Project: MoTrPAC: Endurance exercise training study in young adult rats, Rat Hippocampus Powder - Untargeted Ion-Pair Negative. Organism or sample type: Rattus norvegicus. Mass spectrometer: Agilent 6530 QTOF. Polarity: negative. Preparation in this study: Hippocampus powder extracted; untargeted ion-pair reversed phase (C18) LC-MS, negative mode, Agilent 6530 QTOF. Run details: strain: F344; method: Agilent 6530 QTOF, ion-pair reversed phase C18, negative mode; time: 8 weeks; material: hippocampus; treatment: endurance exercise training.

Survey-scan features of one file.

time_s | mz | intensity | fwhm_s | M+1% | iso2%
576 | 675.060 | 1.1e3 | 7 | - | -
576 | 281.000 | 1.0e3 | 9 | - | -
577 | 1147.144 | 2.6e3 | 5 | 46 | 25
577 | 1169.127 | 2.2e3 | 5 | 51 | -
577 | 974.108 | 1.8e3 | 5 | - | -
577 | 415.095 | 1.3e3 | 7 | - | -
577 | 1191.108 | 1.2e3 | 4 | - | -
577 | 905.134 | 1.1e3 | 10 | - | -
578 | 392.114 | 2.2e3 | 6 | - | -
578 | 906.126 | 1.8e3 | 6 | - | -
578 | 799.058 | 1.5e3 | 4 | - | -
578 | 659.111 | 1.2e3 | 5 | - | -
578 | 884.143 | 1.1e3 | 8 | - | -
579 | 834.088 | 3.5e3 | 5 | 32 | -
579 | 856.071 | 3.3e3 | 5 | - | -
579 | 682.128 | 2.5e3 | 14 | - | -
579 | 1183.075 | 2.4e3 | 7 | 60 | -
579 | 1084.091 | 2.1e3 | 5 | 50 | -
579 | 1106.076 | 1.9e3 | 4 | 54 | -
579 | 878.052 | 1.9e3 | 5 | - | -
579 | 810.049 | 1.6e3 | 7 | 62 | 33
579 | 961.085 | 1.5e3 | 6 | - | -
579 | 963.152 | 1.5e3 | 5 | - | -
579 | 662.049 | 1.5e3 | 6 | - | -
579 | 749.999 | 1.3e3 | 7 | - | -
579 | 1040.047 | 1.2e3 | 17 | - | -
580 | 788.069 | 3.5e3 | 6 | - | -
580 | 1067.035 | 1.8e3 | 8 | - | -
580 | 639.046 | 1.6e3 | 8 | - | -
580 | 832.032 | 1.3e3 | 5 | - | -
580 | 917.127 | 1.2e3 | 6 | - | -
580 | 591.094 | 1.1e3 | 7 | - | -
581 | 718.041 | 3.8e3 | 5 | - | -
581 | 687.051 | 3.5e3 | 8 | 38 | 22
581 | 207.015 | 3.3e3 | 7 | - | -
581 | 138.971 | 1.9e3 | 6 | - | -
581 | 990.025 | 1.7e3 | 5 | - | -
581 | 1152.057 | 1.5e3 | 5 | - | -
581 | 790.076 | 1.4e3 | 7 | - | -
581 | 847.108 | 1.3e3 | 4 | - | -
581 | 939.108 | 1.3e3 | 7 | 41 | -
581 | 661.027 | 1.2e3 | 8 | - | -
581 | 1033.989 | 1.1e3 | 19 | - | -
581 | 709.030 | 1.1e3 | 9 | - | -
582 | 968.044 | 2.9e3 | 6 | 31 | -
582 | 1108.093 | 2.6e3 | 7 | 48 | -
582 | 1130.073 | 2.6e3 | 5 | 44 | -
582 | 135.030 | 2.5e3 | 8 | - | -
582 | 801.076 | 1.9e3 | 7 | 43 | -
582 | 672.021 | 1.8e3 | 6 | - | -
582 | 740.023 | 1.5e3 | 7 | - | -
582 | 823.059 | 1.5e3 | 6 | - | -
582 | 547.003 | 1.2e3 | 6 | - | -
582 | 922.993 | 1.1e3 | 4 | - | -
582 | 1061.026 | 1.0e3 | 5 | 68 | -
583 | 962.068 | 3.1e3 | 5 | 47 | -
583 | 950.988 | 1.8e3 | 6 | - | -
583 | 789.079 | 1.5e3 | 8 | - | -
583 | 325.072 | 1.3e3 | 9 | - | -
583 | 146.966 | 1.3e3 | 9 | - | -
583 | 694.000 | 1.0e3 | 6 | - | -
584 | 868.001 | 4.4e3 | 5 | 33 | 10
584 | 678.096 | 3.6e3 | 7 | 28 | -
584 | 463.999 | 3.3e3 | 8 | - | -
584 | 526.996 | 2.9e3 | 7 | - | -
584 | 184.986 | 2.7e3 | 6 | - | -
584 | 628.010 | 2.6e3 | 5 | - | -
584 | 889.983 | 2.3e3 | 6 | - | -
584 | 1114.998 | 1.4e3 | 4 | - | -
584 | 424.978 | 1.3e3 | 6 | - | -
584 | 548.977 | 1.3e3 | 6 | - | -
584 | 911.966 | 1.1e3 | 4 | - | -
585 | 504.077 | 3.2e3 | 7 | - | -
585 | 284.910 | 1.5e3 | 6 | - | -
585 | 649.992 | 1.3e3 | 5 | - | -
586 | 61.989 | 4.6e3 | 10 | - | -
586 | 137.038 | 1.3e3 | 6 | - | -
586 | 694.129 | 1.1e3 | 12 | - | -
586 | 1026.977 | 1.0e3 | 4 | - | -
587 | 1185.092 | 4.3e3 | 6 | 50 | 23
587 | 539.985 | 1.9e3 | 6 | - | -
587 | 827.047 | 1.9e3 | 6 | 30 | -
587 | 561.967 | 1.7e3 | 7 | - | -
587 | 1146.070 | 1.6e3 | 5 | - | -
587 | 928.061 | 1.4e3 | 5 | - | -
587 | 1004.992 | 1.3e3 | 6 | - | -
588 | 862.018 | 4.6e3 | 5 | 31 | 16
588 | 959.984 | 3.0e3 | 4 | 32 | -
588 | 306.076 | 2.9e3 | 7 | - | -
588 | 59.014 | 2.3e3 | 7 | - | -
588 | 282.952 | 2.2e3 | 6 | - | -
588 | 369.276 | 1.4e3 | 7 | - | -
588 | 765.053 | 1.3e3 | 8 | - | -
588 | 529.121 | 1.2e3 | 5 | - | -
588 | 708.143 | 1.1e3 | 8 | - | -
588 | 709.113 | 1.0e3 | 5 | - | -
590 | 696.144 | 3.9e3 | 10 | 30 | -
590 | 806.048 | 3.7e3 | 4 | - | -
590 | 1129.119 | 2.6e3 | 7 | - | -
590 | 1068.121 | 1.7e3 | 6 | - | -
590 | 771.074 | 1.6e3 | 5 | - | -
590 | 800.033 | 1.2e3 | 4 | - | -
590 | 514.037 | 1.0e3 | 9 | - | -
591 | 1104.045 | 2.9e3 | 5 | 33 | -
591 | 1180.030 | 1.5e3 | 4 | - | -
591 | 850.106 | 1.4e3 | 4 | - | -
591 | 803.995 | 1.3e3 | 7 | - | -
591 | 1102.082 | 1.1e3 | 4 | - | -
591 | 1011.179 | 1.1e3 | 5 | - | -
592 | 798.933 | 4.1e3 | 5 | 15 | -
592 | 782.015 | 3.8e3 | 9 | 28 | -
592 | 641.205 | 2.3e3 | 7 | 41 | -
592 | 436.956 | 2.1e3 | 6 | - | -
592 | 820.917 | 1.9e3 | 5 | - | -
592 | 1169.095 | 1.9e3 | 6 | 58 | -
592 | 1135.108 | 1.7e3 | 13 | - | -
592 | 847.137 | 1.4e3 | 5 | - | -
592 | 1045.136 | 1.4e3 | 4 | - | -
592 | 1160.916 | 1.4e3 | 6 | - | -
592 | 662.102 | 1.1e3 | 6 | - | -
593 | 722.948 | 3.7e3 | 8 | - | -
593 | 885.969 | 3.1e3 | 5 | - | -
593 | 1084.926 | 1.6e3 | 6 | - | -
593 | 1042.055 | 1.5e3 | 8 | 71 | -
593 | 907.953 | 1.4e3 | 5 | - | -
593 | 545.972 | 1.3e3 | 7 | - | -
593 | 542.069 | 1.3e3 | 7 | - | -
593 | 1122.010 | 1.2e3 | 5 | - | -
593 | 744.931 | 1.1e3 | 7 | - | -
593 | 716.935 | 1.0e3 | 8 | - | -
594 | 720.011 | 4.6e3 | 5 | 19 | -
594 | 523.991 | 3.5e3 | 7 | 32 | -
594 | 1056.932 | 1.5e3 | 5 | - | -
594 | 863.987 | 1.0e3 | 5 | - | -
595 | 912.076 | 2.9e3 | 7 | 33 | -
595 | 1143.970 | 2.6e3 | 7 | - | -
595 | 686.048 | 1.3e3 | 11 | - | -
595 | 1165.956 | 1.1e3 | 6 | - | -
595 | 685.003 | 1.0e3 | 7 | - | -
596 | 781.037 | 3.2e3 | 8 | - | -
596 | 681.071 | 2.2e3 | 7 | - | -
596 | 1070.974 | 2.1e3 | 5 | - | -
596 | 803.973 | 1.7e3 | 6 | - | -
596 | 1021.084 | 1.3e3 | 8 | - | -
596 | 739.004 | 1.2e3 | 6 | - | -
596 | 826.036 | 1.1e3 | 6 | - | -
597 | 1158.005 | 3.1e3 | 6 | 55 | -
597 | 807.045 | 2.7e3 | 8 | 36 | -
597 | 1136.026 | 2.6e3 | 6 | - | -
597 | 730.978 | 2.5e3 | 5 | - | -
597 | 868.070 | 2.3e3 | 8 | - | -
597 | 441.042 | 2.0e3 | 7 | - | -
597 | 368.999 | 2.0e3 | 6 | - | -
597 | 1171.963 | 1.8e3 | 9 | - | -
597 | 905.964 | 1.5e3 | 6 | - | -
597 | 891.009 | 1.4e3 | 7 | - | -
597 | 594.062 | 1.2e3 | 7 | - | -
598 | 1088.003 | 4.5e3 | 5 | 30 | -
598 | 1120.029 | 3.1e3 | 5 | 34 | -
598 | 869.048 | 2.4e3 | 12 | - | -
598 | 1022.951 | 1.9e3 | 5 | - | -
598 | 1179.987 | 1.5e3 | 7 | - | -
598 | 1144.964 | 1.0e3 | 9 | - | -
599 | 1109.984 | 4.4e3 | 6 | - | -
599 | 1175.038 | 3.4e3 | 6 | 42 | -
599 | 818.010 | 2.7e3 | 7 | 23 | -
599 | 1142.009 | 2.2e3 | 6 | - | -
599 | 530.008 | 2.1e3 | 12 | - | -
599 | 1131.966 | 1.6e3 | 5 | - | -
599 | 642.967 | 1.2e3 | 5 | - | -
599 | 893.900 | 1.2e3 | 9 | 59 | -
599 | 697.178 | 1.1e3 | 7 | - | -
599 | 918.995 | 1.0e3 | 17 | - | -
599 | 986.103 | 1.0e3 | 5 | - | -
599 | 353.006 | 9.9e2 | 5 | - | -
600 | 769.990 | 4.1e3 | 7 | 29 | -
600 | 1197.018 | 3.1e3 | 5 | 37 | -
600 | 682.956 | 2.0e3 | 5 | - | -
600 | 802.016 | 1.8e3 | 6 | 46 | -
600 | 919.001 | 1.6e3 | 7 | - | -
600 | 670.962 | 1.4e3 | 11 | - | -
600 | 674.987 | 1.3e3 | 4 | - | -
600 | 1102.017 | 1.1e3 | 4 | - | -
600 | 1023.983 | 1.1e3 | 5 | 47 | -
600 | 980.933 | 1.1e3 | 7 | - | -
600 | 513.006 | 1.0e3 | 5 | - | -
600 | 773.084 | 1.0e3 | 13 | - | -
600 | 823.996 | 1.0e3 | 4 | - | -
600 | 690.983 | 1.0e3 | 7 | - | -
601 | 552.998 | 1.8e3 | 5 | - | -
601 | 791.971 | 1.3e3 | 7 | - | -
601 | 1002.005 | 1.3e3 | 4 | - | -
602 | 405.029 | 2.3e3 | 6 | - | -
602 | 532.981 | 1.8e3 | 19 | - | -
602 | 683.995 | 1.1e3 | 9 | - | -
603 | 518.084 | 1.8e3 | 7 | - | -
603 | 674.083 | 1.5e3 | 8 | 58 | -
603 | 485.102 | 1.4e3 | 13 | - | -
605 | 662.157 | 2.3e3 | 7 | 31 | -
605 | 720.145 | 1.1e3 | 13 | - | -
